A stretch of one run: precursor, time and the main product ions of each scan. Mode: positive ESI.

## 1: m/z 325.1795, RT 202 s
ions <- data.frame(mz = c(110.1003, 126.0928, 127.0956, 136.0764, 137.0593, 137.0787, 145.0174, 150.0915, 152.0435, 164.0718, 165.0567, 166.0594, 171.0462, 182.0841, 184.1711, 203.0049, 204.8790, 205.0471, 218.9662, 231.8883, 235.2278, 250.1092, 260.9325, 263.1381, 268.0757, 268.9367, 273.8546, 283.8977),
  intensity = c(24, 100, 35, 79, 65, 27, 25, 21, 21, 57, 52, 25, 28, 55, 21, 28, 23, 22, 25, 27, 31, 23, 30, 37, 27, 27, 24, 24))

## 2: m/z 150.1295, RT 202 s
ions <- data.frame(mz = c(90.9769, 91.0547, 93.0693, 94.0665, 104.0484, 106.0638, 116.9286, 116.9465, 118.0640, 120.0816, 134.0975, 134.9478, 135.1064, 136.1042, 136.8506, 136.9740, 150.1315),
  intensity = c(12, 10, 18, 10, 10, 9, 19, 8, 10, 35, 42, 14, 100, 21, 9, 5, 27))

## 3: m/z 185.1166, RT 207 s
ions <- data.frame(mz = c(97.9616, 97.9902, 101.9501, 106.9684, 107.9433, 112.0278, 114.9173, 115.9725, 116.9319, 116.9573, 116.9752, 120.9445, 122.9546, 124.9754, 133.9805, 134.9422, 134.9782, 140.9670, 142.9636, 143.9839, 152.9560, 156.9662, 157.9639, 163.9718, 170.9668, 172.9669, 174.9702, 176.9828),
  intensity = c(30, 24, 30, 30, 37, 25, 29, 63, 77, 29, 26, 35, 33, 58, 100, 50, 30, 24, 29, 25, 26, 34, 24, 46, 34, 27, 25, 26))

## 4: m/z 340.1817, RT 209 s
ions <- data.frame(mz = c(126.0956, 143.0826, 195.1107, 205.0215, 208.9124, 214.1106, 215.1048, 239.0618, 251.9076, 255.9256, 260.8682, 260.8924, 262.9308, 265.9554, 271.0459, 271.9674, 280.9078, 284.8676, 289.1676, 290.8976, 291.9380, 296.9115, 299.9044, 302.8885, 308.7329, 320.9079, 325.8754, 340.1815),
  intensity = c(47, 32, 34, 36, 34, 40, 42, 32, 34, 34, 33, 34, 44, 38, 43, 36, 34, 35, 40, 33, 38, 34, 34, 37, 35, 100, 40, 49))

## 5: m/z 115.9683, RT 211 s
ions <- data.frame(mz = c(112.9586, 115.9672),
  intensity = c(87, 100))

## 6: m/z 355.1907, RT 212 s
ions <- data.frame(mz = c(111.0609, 112.0804, 122.0853, 126.0911, 136.0759, 138.0560, 148.0407, 152.0727, 153.1104, 154.0872, 166.0517, 180.0687, 184.0620, 196.0267, 196.0987, 197.1030, 198.0767, 212.0965, 212.9329, 235.1088, 241.0537, 243.8769, 250.9672, 282.9395, 290.8882, 312.9153, 321.1825, 323.3940),
  intensity = c(4, 6, 4, 8, 15, 5, 9, 6, 4, 5, 12, 16, 5, 4, 100, 9, 15, 9, 5, 4, 4, 4, 4, 4, 4, 5, 5, 4))

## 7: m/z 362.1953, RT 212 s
ions <- data.frame(mz = c(144.0770, 176.0520, 239.9488, 265.9327, 267.0698, 283.1303, 284.2063, 284.8756, 290.9290, 293.9545, 294.0262, 296.8997, 302.8931, 306.3736, 314.1557, 317.0088, 317.9272, 320.9071, 326.0838, 327.1700, 330.8811, 347.1227, 349.6534, 353.1116, 358.8868, 359.6903, 360.1945, 362.1944),
  intensity = c(23, 26, 33, 27, 27, 24, 24, 34, 25, 24, 27, 26, 42, 25, 25, 29, 25, 47, 24, 24, 29, 26, 29, 24, 24, 25, 48, 100))

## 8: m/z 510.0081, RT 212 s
ions <- data.frame(mz = c(190.0878, 230.1580, 247.0667, 302.1143, 327.2061, 336.1438, 348.1590, 350.1113, 370.1870, 370.6505, 374.9658, 382.9699, 387.1745, 407.3810, 408.6875, 409.9518, 415.9494, 419.1213, 425.8587, 427.8446, 432.1945, 436.0466, 437.6606, 439.4986, 455.8529, 462.8309, 464.3007, 466.5247),
  intensity = c(80, 74, 74, 79, 82, 74, 75, 80, 87, 89, 83, 84, 78, 78, 95, 74, 75, 95, 75, 74, 88, 80, 80, 82, 100, 99, 83, 75))

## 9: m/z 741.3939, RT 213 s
ions <- data.frame(mz = c(127.0383, 193.1032, 213.0519, 316.1059, 321.0648, 358.1671, 381.1572, 384.2289, 387.1486, 475.2309, 488.2563, 502.2381, 513.4953, 528.2384, 528.4122, 553.8967, 568.3789, 590.1964, 598.1814, 598.2252, 614.7565, 620.5780, 629.8437, 647.7653, 649.2604, 657.1443, 691.2104, 741.3895),
  intensity = c(27, 18, 22, 22, 24, 24, 27, 17, 17, 17, 21, 20, 20, 22, 30, 18, 33, 18, 25, 22, 22, 18, 25, 20, 31, 25, 20, 100))

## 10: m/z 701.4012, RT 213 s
ions <- data.frame(mz = c(126.0588, 182.0812, 188.0781, 220.0837, 240.0876, 267.1316, 279.1294, 296.1492, 353.1640, 356.1736, 364.0403, 371.1450, 388.1046, 389.1482, 391.0782, 392.4846, 453.1544, 464.0691, 486.7711, 491.7675, 513.9329, 629.2445, 630.9930, 643.9871, 669.6309, 699.2180, 699.3913, 701.4025),
  intensity = c(13, 11, 11, 12, 12, 14, 13, 10, 10, 10, 14, 12, 13, 11, 12, 10, 13, 11, 12, 16, 11, 10, 11, 10, 12, 13, 13, 100))

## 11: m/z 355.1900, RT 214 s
ions <- data.frame(mz = c(106.0638, 110.0731, 124.1234, 133.0751, 136.0751, 137.0649, 140.0776, 150.0443, 150.0896, 165.1181, 180.0675, 182.9039, 194.9097, 196.1002, 198.0918, 198.9181, 208.0475, 212.0909, 212.9234, 217.0297, 217.0913, 272.8970, 282.9182, 291.9006, 292.9082, 294.0603, 294.1252, 340.9003),
  intensity = c(34, 44, 37, 43, 51, 39, 34, 72, 36, 34, 38, 37, 52, 100, 34, 41, 43, 35, 66, 34, 35, 56, 35, 36, 34, 38, 39, 35))

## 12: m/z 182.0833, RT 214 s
ions <- data.frame(mz = c(88.9308, 93.0674, 97.9662, 97.9902, 100.9376, 101.9492, 106.9655, 108.0447, 116.9338, 118.9323, 124.9722, 128.9385, 133.9798, 134.9407, 135.8722, 138.9622, 140.9565, 141.9612, 142.9837, 152.9533, 156.9612, 156.9861, 158.9693, 169.8986, 172.9718, 174.9750, 175.9939, 176.9884),
  intensity = c(32, 34, 28, 23, 34, 58, 33, 29, 67, 23, 59, 25, 69, 39, 28, 31, 31, 30, 35, 37, 33, 25, 100, 26, 37, 24, 28, 32))

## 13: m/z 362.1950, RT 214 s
ions <- data.frame(mz = c(148.0710, 192.0813, 215.9580, 218.0796, 219.0889, 231.9337, 245.0687, 246.9134, 248.9396, 250.1261, 256.9454, 264.9049, 281.1666, 282.8974, 284.0185, 285.7316, 296.0636, 299.9113, 301.9193, 308.9988, 320.9006, 322.3904, 323.2379, 330.8919, 338.9142, 344.1526, 354.1708, 362.1990),
  intensity = c(50, 47, 46, 67, 51, 53, 51, 46, 63, 59, 50, 57, 63, 47, 48, 49, 48, 55, 49, 47, 66, 47, 47, 59, 86, 58, 49, 100))

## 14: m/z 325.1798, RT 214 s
ions <- data.frame(mz = c(103.0661, 116.0015, 126.0944, 136.0782, 137.0770, 149.0644, 156.0947, 164.0726, 165.0731, 187.1295, 204.1078, 209.9435, 210.1945, 215.8819, 222.9302, 224.9016, 233.1811, 239.0956, 242.9268, 243.9235, 261.1704, 265.0895, 267.9226, 271.9313, 276.9128, 280.9398, 281.8927, 290.9018),
  intensity = c(12, 13, 23, 58, 20, 12, 15, 100, 30, 12, 14, 16, 15, 13, 12, 13, 16, 15, 13, 14, 13, 13, 14, 15, 14, 14, 13, 18))

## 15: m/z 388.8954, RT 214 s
ions <- data.frame(mz = c(136.0741, 139.0502, 149.0243, 170.0802, 177.0542, 205.1269, 221.9210, 223.1352, 233.9415, 243.0695, 248.0280, 274.8896, 278.9200, 280.8911, 287.0855, 289.9047, 294.9073, 298.0565, 309.1142, 310.9153, 312.9188, 324.1246, 329.9116, 330.8892, 336.6804, 352.8716, 353.0817, 354.0547),
  intensity = c(66, 50, 100, 51, 67, 49, 53, 48, 47, 45, 49, 52, 48, 54, 54, 48, 67, 46, 54, 84, 62, 50, 50, 50, 61, 63, 53, 53))

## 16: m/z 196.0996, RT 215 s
ions <- data.frame(mz = c(101.9539, 104.0484, 108.0757, 109.0898, 114.9215, 116.9340, 119.9616, 120.9554, 122.0601, 133.9812, 134.9065, 134.9433, 135.0129, 136.0773, 136.9484, 137.0835, 138.0686, 138.9537, 146.9917, 156.9639, 157.9701, 161.9065, 166.9928, 168.9324, 172.0324, 172.9682, 174.9762, 192.9622),
  intensity = c(21, 24, 14, 31, 35, 25, 9, 19, 25, 24, 28, 25, 23, 50, 17, 29, 17, 95, 31, 55, 16, 16, 23, 26, 20, 31, 100, 17))

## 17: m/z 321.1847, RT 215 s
ions <- data.frame(mz = c(108.0806, 123.0459, 126.0925, 132.0806, 134.9435, 139.0384, 144.9814, 166.0349, 169.1057, 196.0971, 200.9470, 203.9372, 215.0637, 231.9337, 234.8747, 236.8851, 238.0873, 245.8731, 252.9225, 267.0113, 269.9297, 278.9081, 280.8978, 290.9095, 290.9961, 292.1013, 292.9044, 299.9079),
  intensity = c(94, 26, 66, 26, 27, 25, 28, 28, 28, 100, 27, 32, 31, 30, 35, 29, 34, 68, 29, 30, 26, 27, 30, 33, 26, 26, 26, 47))

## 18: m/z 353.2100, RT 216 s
ions <- data.frame(mz = c(101.0796, 108.0798, 126.0913, 136.0786, 137.0835, 151.0757, 157.0709, 159.0902, 162.0939, 175.0395, 181.1666, 196.0988, 197.1025, 198.1045, 212.9212, 217.1763, 218.0953, 230.9310, 233.1689, 242.9236, 254.1331, 254.9459, 276.8932, 283.0734, 294.9163, 298.8989, 301.9171, 310.9224),
  intensity = c(6, 5, 5, 16, 9, 5, 6, 6, 6, 5, 6, 100, 27, 5, 7, 7, 6, 6, 6, 6, 6, 6, 7, 5, 6, 7, 7, 6))

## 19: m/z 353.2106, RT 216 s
ions <- data.frame(mz = c(108.0860, 110.0991, 112.0804, 136.0760, 138.0569, 144.9814, 152.0411, 159.0964, 160.0153, 164.0766, 178.1251, 193.0922, 196.0542, 196.0992, 197.1054, 206.9380, 212.9230, 213.7846, 218.0130, 242.0776, 249.2267, 256.0306, 257.0571, 261.1736, 275.8849, 296.3616, 305.8861, 328.2184),
  intensity = c(9, 9, 8, 32, 9, 8, 8, 13, 11, 9, 9, 9, 9, 100, 20, 8, 11, 8, 10, 9, 8, 9, 9, 10, 8, 9, 9, 8))

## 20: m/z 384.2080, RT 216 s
ions <- data.frame(mz = c(133.1004, 153.1006, 156.0848, 206.0899, 217.1441, 234.0815, 242.9112, 245.1465, 250.0191, 257.1209, 267.1772, 269.9246, 280.2444, 281.8994, 288.3345, 306.1367, 307.8943, 309.0793, 312.9139, 313.2111, 315.3915, 320.8972, 329.8863, 330.0779, 331.2191, 344.1046, 359.8828, 384.2097),
  intensity = c(22, 22, 28, 27, 23, 23, 23, 23, 22, 22, 23, 25, 27, 22, 23, 23, 24, 24, 34, 30, 26, 28, 23, 22, 32, 22, 24, 100))

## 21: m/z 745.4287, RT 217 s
ions <- data.frame(mz = c(127.0427, 130.0664, 227.1078, 284.1593, 323.1650, 393.1867, 509.0897, 546.6280, 555.1058, 561.2418, 564.1025, 587.5209, 592.4515, 597.9088, 599.2722, 613.7453, 617.7998, 620.0576, 620.1517, 627.2592, 628.2415, 639.2384, 653.1252, 682.7393, 721.7304, 727.2962, 742.3772, 742.4398),
  intensity = c(58, 90, 72, 66, 67, 76, 68, 90, 77, 57, 72, 79, 77, 75, 68, 68, 61, 61, 62, 77, 71, 77, 68, 63, 61, 77, 100, 68))

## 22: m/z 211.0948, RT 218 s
ions <- data.frame(mz = c(88.9544, 97.9598, 98.9579, 111.9604, 115.9706, 120.9563, 122.9501, 123.9505, 124.9743, 125.9740, 133.9816, 134.9409, 136.9461, 140.9630, 145.9536, 149.0134, 150.9542, 154.0229, 154.9134, 154.9539, 158.0802, 158.9705, 161.9445, 168.9678, 172.9733, 174.0255, 194.9092, 194.9884),
  intensity = c(37, 63, 35, 33, 41, 37, 74, 52, 74, 44, 100, 40, 33, 77, 34, 33, 49, 38, 34, 37, 36, 53, 39, 79, 85, 71, 71, 36))

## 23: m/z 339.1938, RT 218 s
ions <- data.frame(mz = c(108.0819, 110.0648, 117.0671, 124.0835, 138.0896, 151.0684, 156.9762, 164.0728, 204.1220, 216.8949, 218.0424, 231.0586, 242.0404, 255.0381, 255.1779, 260.9132, 261.9171, 265.0798, 276.9161, 288.0981, 292.9026, 295.9211, 299.9079, 301.8860, 305.3712, 311.1049, 317.9141, 319.2380),
  intensity = c(40, 52, 45, 51, 74, 46, 40, 100, 46, 44, 43, 43, 40, 41, 43, 47, 45, 49, 45, 42, 49, 44, 67, 46, 51, 43, 52, 43))

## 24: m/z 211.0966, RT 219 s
ions <- data.frame(mz = c(97.9593, 106.9651, 107.0210, 115.9711, 116.9305, 122.9502, 123.9483, 125.9750, 133.9820, 134.9444, 135.9812, 138.9687, 140.9616, 142.9857, 145.1061, 146.9223, 152.9562, 155.0868, 156.9733, 157.0219, 158.9715, 161.9571, 163.9554, 168.9272, 170.9742, 172.9696, 176.9807, 177.9903),
  intensity = c(64, 50, 28, 36, 66, 52, 29, 52, 87, 67, 39, 35, 45, 89, 27, 33, 42, 30, 29, 31, 100, 30, 30, 40, 29, 31, 99, 31))

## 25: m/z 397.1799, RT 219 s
ions <- data.frame(mz = c(117.0692, 144.1009, 145.0869, 149.0984, 157.9251, 163.1268, 190.0902, 205.1269, 220.1014, 234.0511, 236.0618, 238.0720, 258.1335, 261.1801, 287.3520, 295.9164, 302.1177, 303.8533, 308.2226, 313.2204, 321.0470, 331.0621, 333.1766, 346.3566, 351.1719, 357.9524, 359.8781, 375.3551),
  intensity = c(60, 43, 45, 43, 40, 44, 100, 39, 42, 39, 39, 42, 44, 41, 43, 39, 45, 40, 45, 58, 53, 44, 39, 42, 51, 49, 41, 43))

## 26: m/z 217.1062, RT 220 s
ions <- data.frame(mz = c(101.0736, 105.0006, 119.9604, 126.0197, 129.0357, 133.0108, 134.9435, 140.0682, 143.9982, 146.9193, 153.0236, 155.0199, 157.0235, 163.0633, 165.0107, 174.0692, 174.9737, 177.9903, 181.9872, 182.0630, 191.9379, 193.9587, 195.0551, 197.0084, 200.9329, 200.9555, 214.0524, 215.1107),
  intensity = c(73, 61, 65, 60, 48, 55, 55, 60, 50, 47, 54, 48, 65, 59, 47, 100, 97, 47, 53, 61, 47, 50, 52, 50, 47, 56, 48, 55))

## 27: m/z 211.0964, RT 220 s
ions <- data.frame(mz = c(88.9527, 97.9611, 106.9640, 115.8965, 115.9690, 116.9303, 122.9510, 124.9741, 133.8775, 133.9803, 134.0134, 134.9432, 136.0416, 139.0071, 140.9620, 142.9841, 146.0161, 147.9875, 148.0069, 150.9608, 151.9895, 158.9724, 159.9675, 172.9682, 176.9848, 179.0033, 184.0307, 194.9888),
  intensity = c(24, 61, 46, 21, 25, 19, 20, 100, 24, 35, 22, 46, 19, 33, 56, 49, 19, 23, 27, 32, 22, 26, 19, 33, 63, 20, 24, 22))

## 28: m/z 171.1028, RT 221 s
ions <- data.frame(mz = c(91.0547, 115.0560, 116.9324, 116.9874, 122.9532, 124.9753, 125.0564, 125.0831, 128.9883, 134.9436, 134.9898, 137.0602, 138.9516, 142.9850, 145.9824, 152.9567, 153.1424, 154.9852),
  intensity = c(59, 33, 88, 9, 53, 92, 35, 8, 40, 100, 52, 61, 62, 68, 47, 94, 27, 38))

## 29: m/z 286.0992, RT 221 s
ions <- data.frame(mz = c(131.0100, 155.0249, 161.0113, 162.0559, 168.9386, 176.0256, 178.0832, 187.0028, 189.0489, 192.0372, 193.0203, 193.9504, 197.0531, 221.9477, 224.1074, 226.9357, 234.9455, 235.0264, 238.8803, 248.9377, 250.9560, 252.9257, 252.9542, 260.9164, 261.9075, 270.9232, 271.1016, 273.0417),
  intensity = c(49, 56, 53, 50, 57, 49, 54, 61, 75, 50, 50, 49, 50, 52, 61, 48, 66, 49, 52, 61, 51, 50, 100, 50, 49, 54, 61, 53))

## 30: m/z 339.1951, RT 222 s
ions <- data.frame(mz = c(101.0856, 108.0509, 124.0773, 126.0921, 128.9837, 131.9731, 136.0764, 151.0586, 156.1046, 158.0877, 164.0724, 165.0741, 180.0513, 182.0822, 194.9189, 204.9360, 206.0115, 208.1336, 216.1013, 222.0693, 225.8996, 226.8878, 232.0338, 240.1307, 242.9058, 273.0844, 294.9166, 315.9272),
  intensity = c(9, 8, 8, 13, 8, 7, 57, 8, 8, 8, 100, 16, 9, 22, 10, 9, 8, 7, 11, 9, 8, 8, 7, 9, 8, 9, 8, 8))

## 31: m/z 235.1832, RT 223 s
ions <- data.frame(mz = c(94.0414, 101.9880, 110.9791, 112.0404, 118.0727, 131.0875, 133.9835, 150.0428, 152.9517, 155.9232, 157.0734, 164.9267, 174.9277, 178.9048, 182.9173, 191.9407, 192.0335, 193.9088, 200.9303, 203.9363, 205.9487, 214.9239, 216.9325, 221.0621, 225.0986, 228.0622, 230.9316, 232.9593),
  intensity = c(27, 25, 26, 22, 23, 22, 32, 31, 30, 23, 23, 26, 29, 25, 22, 23, 22, 25, 100, 24, 25, 25, 45, 27, 26, 29, 32, 23))

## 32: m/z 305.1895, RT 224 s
ions <- data.frame(mz = c(107.0746, 108.0796, 115.9329, 120.0831, 121.0871, 122.0980, 123.0699, 124.0763, 139.0948, 148.1134, 156.9113, 157.0535, 169.0669, 172.1101, 178.9102, 180.1043, 186.0448, 195.0884, 208.9901, 212.9184, 227.0377, 237.8819, 242.8864, 245.1684, 246.9947, 262.9309, 263.9127, 273.9237),
  intensity = c(15, 29, 15, 31, 21, 15, 15, 49, 29, 24, 15, 16, 17, 15, 15, 100, 22, 15, 16, 16, 15, 16, 17, 15, 16, 22, 25, 17))

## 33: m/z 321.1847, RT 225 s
ions <- data.frame(mz = c(107.0540, 108.0467, 108.0816, 122.0567, 138.0952, 140.0700, 168.0680, 180.1010, 183.0940, 183.9524, 186.1344, 196.0979, 198.9012, 202.0912, 206.8808, 230.1240, 232.0969, 232.2187, 234.9044, 245.1382, 246.1146, 256.1021, 276.1231, 276.1582, 277.1242, 281.8893, 299.9113, 304.1571),
  intensity = c(37, 37, 65, 52, 100, 60, 40, 63, 65, 39, 49, 60, 37, 67, 42, 47, 81, 38, 64, 51, 45, 39, 71, 37, 51, 37, 37, 60))

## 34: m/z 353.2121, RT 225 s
ions <- data.frame(mz = c(100.9916, 101.0656, 126.0924, 136.0763, 170.0802, 170.9716, 178.0434, 178.0912, 196.0994, 197.1026, 198.0433, 209.0505, 216.0838, 217.0561, 218.9544, 252.0782, 264.0246, 275.8705, 291.1302, 299.9044, 312.9167, 320.2024, 320.8829, 321.8891, 322.1391, 322.3856, 330.8883, 339.3881),
  intensity = c(12, 13, 18, 16, 14, 12, 14, 12, 100, 28, 13, 11, 13, 13, 11, 13, 12, 13, 16, 13, 13, 13, 13, 11, 11, 13, 12, 14))

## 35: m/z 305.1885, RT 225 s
ions <- data.frame(mz = c(95.0871, 108.0810, 120.0835, 121.0899, 124.0765, 131.0738, 133.1026, 136.9763, 138.0926, 148.1061, 155.0893, 162.0895, 170.0802, 175.1211, 180.1054, 181.0514, 181.1060, 200.1113, 202.0856, 206.8865, 210.8731, 217.0180, 243.0602, 258.9111, 259.9048, 264.9308, 267.9194, 273.9204),
  intensity = c(16, 43, 31, 27, 32, 14, 16, 14, 44, 13, 16, 18, 13, 14, 100, 14, 34, 15, 13, 15, 14, 16, 13, 17, 14, 15, 14, 14))

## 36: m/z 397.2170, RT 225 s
ions <- data.frame(mz = c(109.0669, 110.9938, 112.0846, 126.0921, 170.9977, 196.1077, 212.9271, 214.1252, 217.0297, 226.0492, 226.1255, 228.0404, 239.0741, 250.9010, 254.1584, 268.1344, 272.1313, 273.1331, 280.1045, 295.1488, 305.0583, 307.0463, 320.9008, 327.8868, 329.8971, 350.1150, 355.0103, 395.1953),
  intensity = c(26, 20, 21, 27, 21, 20, 33, 20, 26, 23, 21, 22, 43, 20, 21, 20, 100, 28, 22, 31, 21, 23, 22, 20, 22, 21, 22, 30))

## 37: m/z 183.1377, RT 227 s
ions <- data.frame(mz = c(88.9526, 97.9650, 97.9912, 100.9316, 101.9509, 104.0098, 107.9578, 108.0488, 115.9693, 120.9532, 122.9528, 122.9775, 124.9723, 125.9386, 133.9795, 134.9435, 143.0755, 143.9911, 145.9897, 152.9578, 157.9726, 158.9683, 162.9718, 163.9693, 170.0699, 173.9695, 176.0441, 176.9816),
  intensity = c(81, 39, 43, 37, 81, 34, 43, 41, 52, 46, 56, 39, 42, 50, 100, 48, 35, 51, 35, 48, 41, 77, 40, 48, 45, 46, 38, 59))

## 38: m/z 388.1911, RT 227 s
ions <- data.frame(mz = c(112.0880, 113.0898, 128.0835, 133.0659, 134.0690, 191.0736, 202.9437, 207.0869, 250.1166, 250.9861, 268.9301, 270.8985, 273.1107, 275.8573, 276.1284, 280.9616, 283.1035, 287.9866, 300.9082, 312.3452, 315.2007, 320.8687, 323.8774, 337.1370, 349.1382, 353.1568, 370.1816, 388.1921),
  intensity = c(47, 26, 18, 100, 26, 97, 24, 17, 19, 17, 17, 18, 18, 18, 17, 20, 19, 20, 20, 18, 17, 17, 17, 18, 19, 61, 22, 57))

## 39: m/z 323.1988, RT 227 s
ions <- data.frame(mz = c(108.0807, 120.0805, 139.0948, 148.0722, 161.0820, 162.0953, 168.1031, 169.0839, 180.1054, 193.0258, 194.8884, 197.0454, 202.1365, 215.8907, 217.8896, 218.7483, 228.1516, 230.9407, 231.9398, 232.0550, 234.9105, 236.9127, 242.8957, 271.8722, 280.1611, 281.9160, 290.1623, 290.9052),
  intensity = c(95, 21, 21, 21, 24, 23, 28, 21, 100, 26, 22, 25, 21, 22, 22, 20, 26, 23, 24, 24, 23, 22, 24, 24, 20, 23, 28, 25))

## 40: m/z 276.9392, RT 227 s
ions <- data.frame(mz = c(112.0004, 116.9343, 123.0437, 126.0890, 130.0709, 131.0328, 134.9429, 151.0084, 165.8964, 170.9643, 176.0811, 192.8876, 195.9168, 197.9985, 203.9173, 205.0870, 209.0534, 216.9476, 217.8955, 222.9272, 230.1654, 234.9584, 236.9525, 239.0249, 241.0383, 246.0417, 268.9073, 269.9363),
  intensity = c(46, 62, 45, 38, 41, 39, 100, 36, 43, 38, 40, 38, 77, 37, 39, 37, 56, 49, 40, 44, 37, 51, 53, 46, 40, 48, 42, 38))

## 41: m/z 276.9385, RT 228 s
ions <- data.frame(mz = c(113.0390, 129.0674, 134.0964, 134.9445, 150.9706, 151.0977, 170.9638, 178.1636, 182.0651, 183.9335, 191.0604, 194.9048, 200.0312, 201.9272, 204.9219, 210.9511, 212.9162, 219.0810, 219.1223, 222.0099, 232.1123, 234.9518, 236.9464, 239.9303, 251.9455, 258.0504, 270.9247, 271.1409),
  intensity = c(43, 32, 33, 100, 33, 31, 31, 40, 35, 39, 41, 33, 37, 50, 34, 31, 63, 44, 32, 31, 56, 32, 58, 33, 35, 32, 39, 31))

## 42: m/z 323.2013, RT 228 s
ions <- data.frame(mz = c(108.0816, 121.0693, 122.1051, 136.0781, 138.0880, 158.0602, 166.0914, 168.0076, 168.1072, 168.9272, 171.0809, 177.9080, 180.1035, 197.0944, 205.0500, 213.0229, 220.0394, 221.1124, 224.8897, 225.8906, 227.9081, 230.9379, 232.1020, 256.0402, 263.8758, 265.8743, 282.9194, 290.9021),
  intensity = c(100, 18, 18, 18, 26, 19, 21, 19, 34, 24, 20, 21, 44, 19, 21, 19, 20, 19, 21, 20, 24, 22, 21, 21, 21, 18, 20, 52))

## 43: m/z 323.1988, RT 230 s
ions <- data.frame(mz = c(108.0819, 109.0919, 123.0746, 136.0764, 154.0748, 155.0422, 156.1025, 160.0783, 166.0913, 168.9764, 169.1041, 173.9380, 180.1017, 196.0598, 196.0958, 200.8878, 203.9884, 207.0984, 210.0646, 215.0961, 235.1485, 245.0033, 245.1660, 270.9378, 279.8847, 290.9867, 299.9113, 304.9088),
  intensity = c(100, 26, 27, 39, 24, 29, 38, 24, 23, 29, 25, 26, 33, 26, 31, 26, 24, 24, 29, 24, 26, 31, 37, 32, 27, 23, 37, 27))

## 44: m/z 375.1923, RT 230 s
ions <- data.frame(mz = c(114.0676, 115.0773, 121.0671, 146.9483, 164.9314, 176.0784, 184.0955, 211.1159, 214.0843, 231.9337, 232.0973, 235.9090, 249.0665, 266.8942, 276.8917, 278.0963, 294.9025, 312.9127, 316.8919, 318.8683, 318.9110, 320.8608, 327.0189, 327.8896, 336.3555, 336.8715, 342.0551, 358.2047),
  intensity = c(34, 32, 35, 45, 31, 53, 38, 34, 74, 35, 100, 34, 38, 36, 75, 34, 99, 39, 32, 35, 38, 33, 34, 38, 48, 53, 34, 36))

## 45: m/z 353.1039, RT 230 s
ions <- data.frame(mz = c(126.0934, 137.0569, 141.0663, 158.0902, 171.0810, 192.0703, 194.9073, 202.0233, 212.9179, 222.0159, 223.1234, 225.0628, 228.0554, 230.9328, 231.0304, 234.9715, 235.1393, 245.9012, 266.9170, 272.9463, 274.9042, 308.9218, 310.9006, 312.9093, 317.8882, 320.9150, 328.9724, 346.1788),
  intensity = c(60, 53, 60, 59, 66, 62, 85, 61, 53, 59, 59, 60, 56, 53, 64, 65, 54, 56, 66, 100, 86, 57, 58, 77, 71, 60, 54, 63))

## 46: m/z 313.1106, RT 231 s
ions <- data.frame(mz = c(98.9876, 138.9938, 147.0689, 149.0595, 165.0735, 172.0481, 196.0932, 197.0988, 206.8837, 210.0733, 211.0744, 214.8801, 221.1016, 223.0847, 225.0916, 226.1060, 226.9657, 238.0597, 249.0920, 249.1607, 253.0856, 267.1034, 274.9788, 277.0822, 290.9012, 291.9176, 291.9958, 299.8872),
  intensity = c(23, 25, 24, 22, 24, 30, 27, 31, 22, 21, 23, 24, 31, 43, 82, 21, 26, 23, 100, 22, 39, 43, 22, 22, 39, 25, 26, 25))

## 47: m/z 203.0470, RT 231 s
ions <- data.frame(mz = c(96.9402, 97.9912, 102.9530, 107.0493, 121.0868, 139.9504, 141.0261, 142.9589, 148.0311, 153.0277, 153.9316, 155.0249, 155.9763, 156.0301, 158.9736, 160.9406, 160.9677, 160.9911, 162.0103, 162.0322, 171.0438, 178.9784, 180.0440, 182.9066, 185.0353, 189.0483, 194.0477, 195.0245),
  intensity = c(32, 49, 32, 97, 39, 33, 33, 32, 31, 58, 35, 30, 34, 38, 31, 32, 30, 31, 46, 59, 30, 42, 37, 34, 100, 31, 42, 36))

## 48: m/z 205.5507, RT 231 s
ions <- data.frame(mz = c(100.0060, 107.0515, 119.0509, 121.0246, 127.0241, 128.0314, 131.0533, 139.0337, 146.9676, 147.0448, 150.0282, 153.0300, 155.0298, 159.0802, 160.9886, 162.0316, 164.9736, 165.1462, 168.0412, 171.0408, 180.0449, 182.0409, 184.9938, 185.0401, 186.9662, 189.0538, 191.9407, 194.0441),
  intensity = c(44, 73, 44, 41, 44, 42, 44, 43, 42, 46, 47, 67, 46, 41, 47, 43, 67, 44, 47, 85, 100, 41, 42, 84, 41, 47, 46, 79))

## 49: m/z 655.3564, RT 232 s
ions <- data.frame(mz = c(133.0901, 177.1099, 178.1151, 219.1311, 235.0539, 259.1161, 290.1386, 328.2220, 387.1368, 388.9048, 397.9682, 415.2597, 423.2015, 462.9680, 475.0704, 481.2631, 514.0141, 523.8746, 539.4026, 543.4036, 549.9039, 552.6234, 556.0158, 584.7119, 598.0695, 623.2482, 642.2863, 655.3602),
  intensity = c(38, 38, 37, 44, 39, 37, 41, 39, 45, 40, 36, 49, 44, 37, 52, 40, 40, 39, 54, 51, 39, 52, 37, 36, 49, 43, 38, 100))

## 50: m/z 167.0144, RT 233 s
ions <- data.frame(mz = c(88.9514, 105.0068, 106.9629, 108.0695, 115.0069, 116.9315, 121.0277, 133.9812, 134.9429, 134.9828, 135.0522, 135.0800, 140.0281, 140.9339, 146.9579),
  intensity = c(64, 37, 42, 42, 57, 35, 39, 46, 100, 49, 10, 46, 45, 6, 55))

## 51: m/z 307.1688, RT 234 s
ions <- data.frame(mz = c(94.0665, 107.0766, 114.0973, 119.0869, 120.0824, 122.0596, 123.0587, 124.0746, 125.0185, 136.0779, 181.0434, 186.8900, 191.9392, 196.8687, 197.0615, 212.1321, 215.0990, 225.8966, 231.0980, 232.1308, 232.8864, 240.8962, 242.9174, 251.9013, 259.9144, 260.9132, 262.9069, 263.9039),
  intensity = c(42, 37, 46, 32, 32, 100, 35, 33, 40, 48, 41, 32, 36, 35, 34, 35, 32, 35, 34, 38, 35, 35, 35, 37, 41, 35, 38, 41))
